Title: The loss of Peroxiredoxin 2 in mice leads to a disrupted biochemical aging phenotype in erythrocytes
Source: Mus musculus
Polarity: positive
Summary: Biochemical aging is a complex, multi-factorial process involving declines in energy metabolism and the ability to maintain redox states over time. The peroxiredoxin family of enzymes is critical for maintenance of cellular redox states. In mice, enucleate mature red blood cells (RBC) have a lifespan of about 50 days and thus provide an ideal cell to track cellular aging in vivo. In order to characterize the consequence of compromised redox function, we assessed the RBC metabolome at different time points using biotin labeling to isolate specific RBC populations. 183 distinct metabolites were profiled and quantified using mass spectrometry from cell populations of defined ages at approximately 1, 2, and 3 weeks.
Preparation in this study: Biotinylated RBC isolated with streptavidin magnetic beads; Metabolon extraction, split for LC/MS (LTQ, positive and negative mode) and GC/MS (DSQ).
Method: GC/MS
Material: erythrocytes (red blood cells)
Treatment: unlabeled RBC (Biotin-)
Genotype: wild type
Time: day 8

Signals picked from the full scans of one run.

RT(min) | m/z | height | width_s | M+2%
4.69 | 70.1 | 4.8e5 | 1 | -
4.69 | 187.8 | 4.2e5 | 2 | -
4.69 | 188.3 | 3.7e5 | 2 | -
4.72 | 86.1 | 4.7e7 | 1 | -
4.72 | 73.1 | 1.7e7 | 1 | 7
4.72 | 198.1 | 6.6e6 | 1 | 4
4.72 | 85.1 | 6.2e6 | 1 | -
4.72 | 77.0 | 5.2e6 | 1 | -
4.72 | 58.1 | 3.9e6 | 1 | -
4.72 | 56.1 | 3.4e6 | 1 | -
4.72 | 57.1 | 2.2e6 | 1 | -
4.72 | 70.1 | 2.0e6 | 1 | -
4.72 | 127.0 | 1.5e6 | 1 | 11
4.72 | 120.0 | 1.3e6 | 1 | 6
4.72 | 84.2 | 1.3e6 | 1 | -
4.72 | 71.1 | 8.8e5 | 1 | -
4.72 | 69.0 | 8.6e5 | 1 | -
4.72 | 130.1 | 7.7e5 | 1 | -
4.72 | 78.0 | 7.3e5 | 1 | -
4.72 | 170.1 | 7.2e5 | 1 | -
4.72 | 255.1 | 6.8e5 | 1 | -
4.72 | 76.1 | 6.7e5 | 1 | -
4.72 | 59.1 | 5.6e5 | 2 | -
4.72 | 113.1 | 4.4e5 | 1 | -
4.72 | 196.6 | 3.3e5 | 1 | -
4.73 | 72.1 | 2.9e6 | 1 | -
4.73 | 197.3 | 9.0e5 | 1 | -
4.73 | 55.2 | 5.1e5 | 1 | -
4.74 | 116.0 | 1.5e7 | 1 | 3
4.74 | 147.1 | 2.7e6 | 1 | 14
4.74 | 190.2 | 7.1e5 | 1 | -
4.74 | 146.2 | 4.3e5 | 1 | -
4.74 | 100.1 | 4.1e5 | 2 | -
4.74 | 103.1 | 3.2e5 | 1 | -
4.75 | 115.1 | 7.8e5 | 2 | -
4.77 | 170.1 | 5.7e5 | 1 | -
4.85 | 67.1 | 8.5e5 | 1 | -
4.85 | 81.1 | 5.0e5 | 2 | -
4.85 | 75.0 | 1.2e6 | 1 | -
4.85 | 82.1 | 1.0e6 | 1 | -
4.85 | 55.1 | 8.3e5 | 1 | -
4.85 | 59.0 | 4.7e5 | 1 | -
4.85 | 83.2 | 4.0e5 | 1 | -
4.88 | 143.1 | 1.6e6 | 1 | -
4.88 | 70.1 | 3.5e5 | 1 | -
4.91 | 102.1 | 9.5e6 | 1 | 4
4.91 | 73.0 | 9.1e6 | 1 | 12
4.91 | 147.1 | 4.6e6 | 1 | 9
4.91 | 72.1 | 8.5e5 | 1 | -
4.91 | 101.2 | 8.1e5 | 1 | -
4.91 | 204.2 | 7.0e5 | 1 | 9
4.91 | 176.1 | 6.2e5 | 1 | -
4.91 | 145.9 | 5.7e5 | 2 | -
4.91 | 59.1 | 5.0e5 | 1 | 19
4.91 | 66.1 | 4.6e5 | 1 | -
4.91 | 58.1 | 3.1e5 | 1 | -
4.92 | 146.3 | 6.3e5 | 2 | -
5.01 | 73.0 | 2.8e6 | 3 | -
5.01 | 130.1 | 5.7e5 | 1 | -
5.01 | 174.1 | 3.2e5 | 1 | 8
5.01 | 188.2 | 3.5e5 | 2 | -
5.01 | 72.1 | 3.0e5 | 2 | -
5.03 | 267.1 | 9.2e5 | 1 | 13
5.03 | 355.1 | 5.2e5 | 1 | -
5.10 | 147.1 | 9.5e5 | 2 | 9
5.11 | 146.7 | 3.8e5 | 2 | -
5.12 | 191.1 | 5.5e5 | 1 | -
5.31 | 147.1 | 1.2e6 | 2 | -
5.31 | 78.1 | 3.3e5 | 2 | -
5.31 | 65.1 | 3.3e5 | 1 | -
5.32 | 91.1 | 2.9e6 | 1 | -
5.32 | 92.1 | 1.9e6 | 1 | 1
5.32 | 148.1 | 1.2e6 | 1 | -
5.39 | 241.1 | 3.6e5 | 1 | -
5.41 | 147.1 | 1.5e6 | 1 | -
5.41 | 261.2 | 3.5e5 | 1 | 22
5.42 | 73.0 | 4.6e6 | 2 | 10
5.42 | 221.1 | 1.7e6 | 1 | 14
5.42 | 207.1 | 8.0e5 | 4 | -
5.42 | 248.1 | 6.5e5 | 1 | 9
5.42 | 225.1 | 5.4e5 | 1 | -
5.42 | 336.2 | 4.5e5 | 1 | 26
5.42 | 146.3 | 3.9e5 | 1 | -
5.42 | 171.1 | 3.5e5 | 1 | -
5.42 | 72.1 | 3.3e5 | 2 | -
5.42 | 148.1 | 3.1e5 | 1 | -
5.45 | 56.1 | 4.9e5 | 2 | 21
5.45 | 70.1 | 3.7e5 | 2 | -
5.45 | 126.1 | 1.1e6 | 2 | 4
5.45 | 71.1 | 6.1e5 | 2 | -
5.45 | 84.1 | 3.8e5 | 2 | -
5.56 | 73.0 | 4.2e6 | 1 | -
5.56 | 221.1 | 2.3e6 | 1 | 14
5.56 | 225.1 | 1.2e6 | 1 | 13
5.56 | 248.1 | 5.6e5 | 1 | 17
5.56 | 147.1 | 1.0e6 | 2 | 9
5.56 | 77.0 | 5.5e5 | 2 | -
5.56 | 72.1 | 4.5e5 | 2 | -
5.56 | 188.2 | 3.1e5 | 1 | -
5.63 | 73.0 | 5.2e6 | 1 | 9
5.63 | 147.1 | 2.7e6 | 1 | 9
5.63 | 151.1 | 6.5e5 | 1 | -
5.63 | 174.0 | 6.3e5 | 1 | 15
5.63 | 192.1 | 6.1e5 | 1 | 8
5.63 | 72.1 | 5.0e5 | 2 | -
5.63 | 77.0 | 5.6e5 | 2 | 6
5.63 | 103.0 | 5.4e5 | 1 | -
5.64 | 281.1 | 3.6e5 | 2 | 19
5.70 | 100.1 | 9.7e5 | 1 | -
5.72 | 144.2 | 4.4e5 | 1 | -
5.79 | 211.0 | 3.8e5 | 1 | 7
5.81 | 174.1 | 6.3e5 | 1 | 5
6.00 | 189.2 | 3.7e5 | 1 | -
6.01 | 147.1 | 9.5e5 | 2 | -
6.13 | 170.1 | 5.3e5 | 2 | 6
6.18 | 311.5 | 7.4e5 | 2 | -
6.19 | 299.1 | 1.8e8 | 1 | 14
6.19 | 314.1 | 2.5e7 | 1 | 13
6.19 | 297.8 | 1.9e7 | 1 | -
6.19 | 133.0 | 1.5e7 | 1 | -
6.19 | 283.1 | 1.2e7 | 1 | 15
6.19 | 207.1 | 1.0e7 | 1 | 19
6.19 | 211.0 | 9.5e6 | 1 | 8
6.19 | 296.3 | 5.2e6 | 1 | -
6.19 | 225.1 | 4.4e6 | 1 | -
6.19 | 296.9 | 4.0e6 | 2 | -
6.19 | 312.9 | 2.9e6 | 1 | -
6.19 | 295.2 | 2.5e6 | 1 | -
6.19 | 192.1 | 2.2e6 | 1 | -
6.19 | 189.1 | 2.0e6 | 1 | -
6.19 | 71.1 | 1.7e6 | 1 | -
6.19 | 227.1 | 1.5e6 | 1 | 6
6.19 | 117.0 | 1.4e6 | 1 | -
6.19 | 190.1 | 1.4e6 | 1 | -
6.19 | 312.1 | 1.3e6 | 1 | -
6.19 | 206.1 | 1.3e6 | 1 | -
6.19 | 293.9 | 1.2e6 | 1 | -
6.19 | 179.0 | 8.4e5 | 1 | -
6.19 | 177.1 | 7.3e5 | 2 | -
6.19 | 183.0 | 6.9e5 | 1 | -
6.19 | 267.1 | 6.6e5 | 1 | -
6.19 | 293.0 | 6.3e5 | 2 | -
6.19 | 253.1 | 5.4e5 | 1 | -
6.19 | 118.1 | 4.8e5 | 1 | -
6.19 | 120.1 | 4.5e5 | 1 | -
6.19 | 292.1 | 4.4e5 | 2 | -
6.19 | 163.1 | 4.4e5 | 1 | -
6.19 | 102.1 | 3.7e5 | 1 | -
6.19 | 178.1 | 3.7e5 | 1 | -
6.19 | 197.0 | 3.5e5 | 1 | -
6.19 | 280.0 | 3.4e5 | 1 | -
6.19 | 203.4 | 3.3e5 | 1 | -
6.19 | 85.1 | 3.0e5 | 1 | -
6.19 | 73.0 | 7.9e7 | 1 | 6
6.19 | 147.1 | 8.0e6 | 1 | 11
6.19 | 193.1 | 7.2e6 | 1 | 22
6.19 | 191.1 | 6.3e6 | 1 | -
6.19 | 135.0 | 4.5e6 | 1 | -
6.19 | 91.1 | 3.7e6 | 1 | -
6.19 | 131.1 | 3.6e6 | 1 | -
6.19 | 59.1 | 2.6e6 | 1 | 28
6.19 | 92.1 | 2.6e6 | 1 | 3
6.19 | 205.1 | 2.5e6 | 1 | -
6.19 | 115.0 | 2.4e6 | 1 | -
6.19 | 295.8 | 2.2e6 | 2 | -
6.19 | 77.0 | 2.2e6 | 1 | -
6.19 | 119.0 | 1.9e6 | 1 | -
6.19 | 181.0 | 1.8e6 | 1 | -
6.19 | 294.7 | 1.8e6 | 2 | -
6.19 | 210.1 | 1.7e6 | 1 | -
6.19 | 132.1 | 1.7e6 | 1 | -
6.19 | 137.0 | 1.6e6 | 1 | 10
6.19 | 221.2 | 1.6e6 | 1 | -
6.19 | 121.0 | 1.5e6 | 1 | -
6.19 | 269.1 | 1.5e6 | 1 | 12
6.19 | 103.0 | 1.2e6 | 1 | -
6.19 | 151.1 | 1.2e6 | 1 | 17
6.19 | 282.1 | 1.2e6 | 2 | -
6.19 | 105.0 | 1.0e6 | 1 | -
6.19 | 165.0 | 9.2e5 | 1 | -
6.19 | 162.2 | 8.4e5 | 2 | -
6.19 | 58.1 | 7.3e5 | 1 | -
6.19 | 224.2 | 7.3e5 | 2 | -
6.19 | 167.0 | 6.7e5 | 1 | 10
6.19 | 57.1 | 6.3e5 | 1 | -
6.19 | 70.1 | 6.2e5 | 1 | -
6.19 | 293.6 | 6.2e5 | 2 | -
6.19 | 145.0 | 5.8e5 | 1 | -
6.19 | 116.1 | 5.6e5 | 1 | -
6.19 | 281.1 | 5.5e5 | 1 | -
6.19 | 223.2 | 5.4e5 | 1 | -
6.19 | 104.1 | 4.8e5 | 1 | -
6.19 | 123.0 | 4.7e5 | 1 | 9
6.19 | 145.8 | 4.7e5 | 1 | -
6.19 | 180.1 | 4.6e5 | 1 | -
6.19 | 255.0 | 4.5e5 | 1 | 16
6.19 | 89.1 | 4.2e5 | 1 | -
6.19 | 78.1 | 4.2e5 | 2 | -
6.19 | 150.2 | 4.1e5 | 1 | -
6.19 | 65.1 | 3.9e5 | 1 | -
